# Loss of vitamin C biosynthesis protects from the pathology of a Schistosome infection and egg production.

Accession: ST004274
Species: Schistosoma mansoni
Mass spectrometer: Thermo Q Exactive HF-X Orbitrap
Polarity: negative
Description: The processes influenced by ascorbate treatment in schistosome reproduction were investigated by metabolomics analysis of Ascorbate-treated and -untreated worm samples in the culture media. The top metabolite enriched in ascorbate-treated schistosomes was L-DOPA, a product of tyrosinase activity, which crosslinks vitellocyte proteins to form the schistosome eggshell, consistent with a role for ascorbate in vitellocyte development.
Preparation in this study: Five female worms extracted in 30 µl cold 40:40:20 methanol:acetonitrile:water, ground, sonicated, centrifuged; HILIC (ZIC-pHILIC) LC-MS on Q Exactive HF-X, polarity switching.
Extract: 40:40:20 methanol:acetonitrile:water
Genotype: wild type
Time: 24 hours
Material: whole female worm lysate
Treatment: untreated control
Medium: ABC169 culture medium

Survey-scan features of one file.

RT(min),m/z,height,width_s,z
2.94,139.938,5.7e5,6,-
2.94,96.970,5.5e5,22,-
2.94,158.871,4.8e5,5,-
2.94,269.081,1.8e5,9,-
2.94,211.028,1.5e5,15,-
2.94,130.944,1.5e5,7,-
2.94,96.985,1.4e5,12,-
2.94,227.140,1.4e5,12,-
2.94,155.037,1.2e5,9,-
2.98,385.975,4.2e5,18,-
2.98,176.984,3.1e5,28,-
2.98,185.155,2.1e5,19,-
2.98,152.048,1.1e5,8,-
3.00,176.093,2.1e6,44,-
3.00,166.051,1.6e6,16,-
3.00,259.120,3.7e5,28,-
3.00,173.093,3.2e5,16,-
3.00,156.005,2.7e5,35,-
3.00,136.991,2.4e5,22,-
3.00,342.146,2.2e5,20,-
3.00,246.057,1.9e5,16,-
3.00,174.955,1.8e5,27,-
3.00,255.159,1.7e5,42,-
3.00,311.296,1.7e5,15,-
3.00,167.058,1.5e5,23,-
3.02,172.958,2.4e6,36,-
3.02,152.986,8.9e5,14,-
3.02,215.982,5.7e5,14,-
3.02,154.947,5.5e5,31,-
3.02,189.040,5.4e5,18,-
3.02,96.977,4.7e5,10,-
3.02,116.072,4.7e5,50,-
3.02,196.065,4.4e5,9,-
3.02,231.135,4.1e5,27,-
3.02,282.208,3.6e5,23,-
3.02,242.967,2.9e5,18,-
3.02,298.156,2.3e5,36,-
3.02,271.105,2.2e5,34,-
3.02,132.923,1.8e5,15,-
3.02,168.067,1.6e5,12,-
3.02,722.513,1.6e5,17,-
3.02,116.972,1.6e5,14,-
3.02,154.966,1.5e5,18,-
3.02,158.090,1.3e5,11,-
3.02,239.202,1.3e5,18,-
3.02,225.008,1.3e5,8,-
3.02,261.088,1.3e5,10,-
3.02,217.003,1.3e5,14,-
3.02,89.026,1.2e5,22,-
3.02,154.087,1.2e5,7,-
3.02,185.046,1.2e5,10,-
3.04,105.019,1.2e5,15,-
3.06,170.997,2.5e5,33,-
3.06,894.623,2.3e5,17,-
3.06,177.096,1.6e5,16,-
3.06,244.965,1.4e5,33,-
3.06,98.967,1.3e5,41,-
3.06,199.134,1.3e5,20,-
3.06,248.114,1.1e5,10,-
3.08,217.048,2.5e6,31,-
3.08,135.048,1.9e6,11,-
3.08,270.102,1.8e6,40,-
3.08,346.133,1.1e6,24,-
3.08,122.025,6.8e5,33,-
3.08,175.038,4.7e5,26,-
3.08,233.022,4.6e5,26,-
3.08,274.120,3.9e5,22,-
3.08,199.038,3.8e5,22,-
3.08,212.060,3.6e5,20,-
3.08,279.233,3.6e5,30,-
3.08,72.993,2.9e5,27,-
3.08,150.028,2.7e5,22,-
3.08,283.192,2.7e5,25,-
3.08,127.015,2.4e5,34,-
3.08,232.925,2.4e5,30,-
3.08,201.124,2.3e5,20,-
3.08,71.014,2.3e5,36,-
3.08,175.061,2.2e5,18,-
3.08,138.941,2.0e5,14,-
3.08,255.308,2.0e5,34,-
3.08,158.082,1.8e5,15,-
3.08,892.608,1.7e5,10,-
3.08,596.255,1.7e5,19,-
3.08,130.957,1.6e5,25,-
3.08,819.595,1.6e5,15,-
3.08,287.090,1.3e5,8,-
3.10,232.036,1.6e5,18,-
3.11,160.868,3.7e5,12,-
3.13,99.020,3.0e5,22,-
3.13,253.015,2.8e5,20,-
3.13,179.989,1.8e5,34,-
3.13,93.035,1.5e5,6,-
3.13,189.113,1.4e5,18,-
3.15,293.080,1.9e6,15,1
3.15,231.033,1.7e6,27,-
3.15,252.124,1.0e6,19,1
3.15,217.119,7.9e5,28,-
3.15,352.929,5.0e5,19,-
3.15,96.977,5.0e5,8,-
3.15,160.061,4.5e5,29,-
3.15,88.048,4.0e5,53,-
3.15,179.056,3.6e5,9,-
3.15,178.072,3.2e5,20,-
3.15,483.252,1.5e5,11,-
3.15,213.964,1.4e5,10,-
3.15,179.071,1.3e5,7,-
3.17,241.574,6.4e5,18,-
3.17,101.062,6.0e5,3,-
3.17,229.156,5.2e5,26,-
3.17,249.083,5.0e5,8,-
3.17,169.098,4.3e5,41,-
3.17,309.054,3.9e5,22,-
3.17,199.072,3.5e5,16,-
3.17,254.080,3.1e5,12,-
3.17,868.607,3.1e5,30,1
3.17,289.069,3.0e5,11,-
3.17,100.012,2.6e5,32,-
3.17,248.085,2.6e5,9,-
3.17,282.252,2.0e5,35,-
3.17,240.161,1.9e5,15,-
3.17,242.176,1.8e5,24,-
3.17,77.828,1.4e5,26,-
3.17,139.040,1.4e5,18,-
3.19,198.054,2.3e5,25,-
3.21,135.050,4.7e5,12,-
3.21,258.146,1.7e5,25,-
3.21,87.060,1.5e5,39,-
3.21,72.009,1.4e5,11,-
3.21,196.011,1.3e5,17,-
3.23,99.045,1.9e6,11,-
3.23,127.897,1.9e5,11,-
3.23,131.037,1.6e5,33,-
3.25,135.048,2.2e6,11,-
3.25,135.051,3.8e5,6,-
3.25,353.067,3.7e5,15,-
3.25,392.008,2.4e5,18,-
3.25,161.082,2.4e5,28,-
3.25,125.024,2.0e5,33,-
3.25,457.236,2.0e5,10,-
3.25,377.027,1.8e5,17,-
3.25,223.028,1.6e5,16,-
3.25,199.098,1.6e5,10,-
3.27,619.289,2.2e6,8,1
3.27,625.336,1.5e6,9,1
3.27,353.170,1.1e6,12,1
3.27,96.960,8.8e5,20,-
3.27,353.062,8.3e5,7,-
3.27,352.065,6.7e5,17,-
3.27,647.320,4.3e5,15,-
3.27,356.057,3.9e5,8,-
3.27,643.288,2.2e5,20,-
3.27,185.155,2.0e5,17,-
3.27,975.359,1.7e5,8,-
3.27,308.187,1.7e5,10,-
3.27,819.595,1.5e5,13,-
3.27,154.087,1.3e5,17,-
3.27,77.828,1.1e5,12,-
3.28,241.072,2.4e6,15,-
3.28,210.088,8.8e5,23,-
3.28,96.977,3.5e5,9,-
3.28,247.072,3.2e5,15,-
3.28,156.998,2.5e5,14,-
3.28,352.041,2.2e5,12,-
3.28,200.039,2.1e5,10,-
3.28,173.957,2.0e5,13,-
3.28,176.039,2.0e5,22,-
3.28,253.217,1.8e5,21,-
3.28,163.062,1.7e5,9,-
3.28,864.575,1.7e5,11,-
3.28,192.958,1.6e5,7,-
3.28,232.979,1.6e5,34,-
3.28,822.566,1.5e5,6,-
3.28,94.998,1.4e5,15,-
3.30,597.304,2.1e6,9,1
3.30,149.024,2.1e6,40,-
3.30,127.040,2.0e6,14,-
3.30,116.928,1.7e6,11,-
3.30,115.040,1.6e6,43,-
3.30,143.071,1.5e6,40,1
3.30,130.944,1.3e6,13,-
3.30,470.128,1.1e6,14,1
3.30,564.136,8.7e5,8,1
3.30,623.321,8.4e5,12,1
3.30,83.050,5.7e5,11,-
3.30,599.049,5.6e5,10,-
3.30,729.087,5.1e5,11,1
3.30,621.304,4.9e5,14,1
3.30,225.395,4.7e5,16,-
3.30,202.109,4.7e5,10,-
3.30,143.035,4.4e5,16,-
3.30,88.263,4.0e5,14,-
3.30,236.093,3.8e5,13,-
3.30,435.252,3.6e5,16,-
3.30,148.906,3.5e5,5,-
3.30,599.587,3.2e5,10,1
3.30,94.963,2.8e5,11,-
3.30,132.923,2.8e5,16,-
3.30,126.936,2.8e5,14,-
3.30,234.064,2.8e5,11,-
3.30,435.052,2.5e5,9,-
